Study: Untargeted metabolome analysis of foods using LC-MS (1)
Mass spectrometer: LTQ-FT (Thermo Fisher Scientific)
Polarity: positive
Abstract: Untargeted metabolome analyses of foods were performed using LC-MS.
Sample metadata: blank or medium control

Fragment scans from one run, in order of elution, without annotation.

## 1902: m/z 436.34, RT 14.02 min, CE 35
279.07 4
391.08 100
394.77 6
419.04 4

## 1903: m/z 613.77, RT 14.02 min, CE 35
255.60 100
414.40 54
485.44 24
554.55 80
557.96 18
594.75 89

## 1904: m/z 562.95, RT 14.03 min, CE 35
265.78 53
302.30 50
416.44 24
516.15 18
516.90 34
526.45 50
542.65 100

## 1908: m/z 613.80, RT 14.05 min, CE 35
529.19 100
595.91 45

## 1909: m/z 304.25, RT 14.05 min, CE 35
246.28 15
259.08 15
262.78 65
263.97 6
272.88 16
283.66 23
286.85 100
302.28 7

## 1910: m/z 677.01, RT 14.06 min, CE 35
178.65 19
578.49 33
617.93 48
631.07 27
648.74 23
659.21 100

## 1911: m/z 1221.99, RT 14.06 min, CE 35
666.41 8
766.07 3
767.10 21
778.32 8
878.21 13
879.07 11
890.06 8
936.54 5
959.13 4
978.10 18
990.20 31
991.20 6
1070.07 4
1090.06 100
1091.14 7
1222.01 47

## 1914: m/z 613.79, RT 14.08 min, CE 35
568.20 100
578.08 50
595.08 37
605.15 54

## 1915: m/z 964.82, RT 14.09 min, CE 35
341.70 75
824.78 100
864.80 22
903.03 71
920.30 41

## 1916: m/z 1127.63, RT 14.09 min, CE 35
992.58 100

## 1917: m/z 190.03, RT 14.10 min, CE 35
148.95 35
157.94 100
173.04 4
181.37 15

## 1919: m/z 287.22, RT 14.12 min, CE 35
104.83 48
217.02 30
226.89 21
238.13 27
246.27 100

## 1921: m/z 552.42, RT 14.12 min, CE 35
430.56 25
506.64 100

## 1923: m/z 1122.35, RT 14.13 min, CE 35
666.08 7
676.37 18
740.39 16
765.92 6
778.97 49
790.02 8
878.03 15
879.55 44
890.08 55
891.12 21
990.17 77
991.10 13
1122.09 100

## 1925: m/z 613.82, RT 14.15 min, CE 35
523.23 30
549.60 20
570.76 100
577.38 45
607.24 73

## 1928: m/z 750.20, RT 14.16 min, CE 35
214.93 100
732.72 40

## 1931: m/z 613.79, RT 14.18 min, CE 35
450.53 100
595.68 57

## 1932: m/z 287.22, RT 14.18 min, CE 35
135.04 23
137.05 21
145.04 10
175.24 82
183.21 34
196.95 44
198.95 7
222.98 54
225.13 100
227.20 13
241.19 20
243.02 12
245.12 22
252.46 33
259.80 9
269.32 80
270.13 72
270.91 30
274.80 68

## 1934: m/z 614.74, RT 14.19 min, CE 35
583.38 100

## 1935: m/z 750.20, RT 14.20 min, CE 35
350.05 9
624.71 9
714.83 10
741.86 100

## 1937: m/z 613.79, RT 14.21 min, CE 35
229.24 28
270.76 20
418.16 32
455.24 32
473.41 16
567.72 15
568.70 20
585.60 22
596.30 100
604.53 37

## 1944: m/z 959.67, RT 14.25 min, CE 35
497.60 100
626.23 41

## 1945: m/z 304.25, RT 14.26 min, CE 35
175.79 4
262.93 33
263.96 20
274.22 8
284.39 25
286.83 100
288.54 4
302.55 15

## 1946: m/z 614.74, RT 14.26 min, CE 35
323.29 26
341.20 42
591.29 42
596.12 100

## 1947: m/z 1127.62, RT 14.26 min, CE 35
699.06 100

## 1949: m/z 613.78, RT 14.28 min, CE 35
162.07 16
208.96 28
570.00 53
579.68 100
594.45 21

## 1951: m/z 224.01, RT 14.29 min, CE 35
165.13 7
180.19 7
182.96 100
192.15 14
196.14 7
200.87 13
206.09 4
207.05 85
207.83 10
210.68 13

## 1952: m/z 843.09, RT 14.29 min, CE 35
770.95 12
774.60 53
815.78 100
821.17 33
822.82 14
824.59 51
843.19 78

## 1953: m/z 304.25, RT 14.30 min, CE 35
199.01 9
218.93 3
248.07 6
259.10 4
262.85 12
263.75 6
276.23 10
281.39 10
286.70 100

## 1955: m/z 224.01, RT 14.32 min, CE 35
182.94 100
206.09 8
207.18 30
208.30 5

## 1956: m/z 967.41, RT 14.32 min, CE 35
771.92 100

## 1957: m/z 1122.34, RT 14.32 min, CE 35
677.88 25
758.89 10
778.28 39
878.32 51
879.20 10
890.05 44
891.29 18
970.06 34
989.94 67
991.04 26
1096.49 11
1122.14 100

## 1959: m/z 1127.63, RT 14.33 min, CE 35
694.22 100
1109.57 84

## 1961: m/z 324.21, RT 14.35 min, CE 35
268.16 100

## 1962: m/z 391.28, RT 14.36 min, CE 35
130.96 8
138.92 4
148.88 92
150.00 100
166.83 53
167.99 7
200.96 11
260.64 45
261.62 24
278.84 55
279.91 90
335.97 9
347.17 4
356.36 15
374.05 16
375.06 30
383.57 17

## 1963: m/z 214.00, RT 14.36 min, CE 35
158.00 5
172.95 100
182.01 11
196.02 6

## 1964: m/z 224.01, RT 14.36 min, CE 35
179.94 5
182.98 100
189.12 9
192.80 3
200.98 9
207.12 30
208.20 4

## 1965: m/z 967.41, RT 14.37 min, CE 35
931.11 100

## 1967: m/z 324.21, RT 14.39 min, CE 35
212.16 4
268.14 100

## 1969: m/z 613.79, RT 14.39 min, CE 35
500.95 40
517.55 100
538.64 52
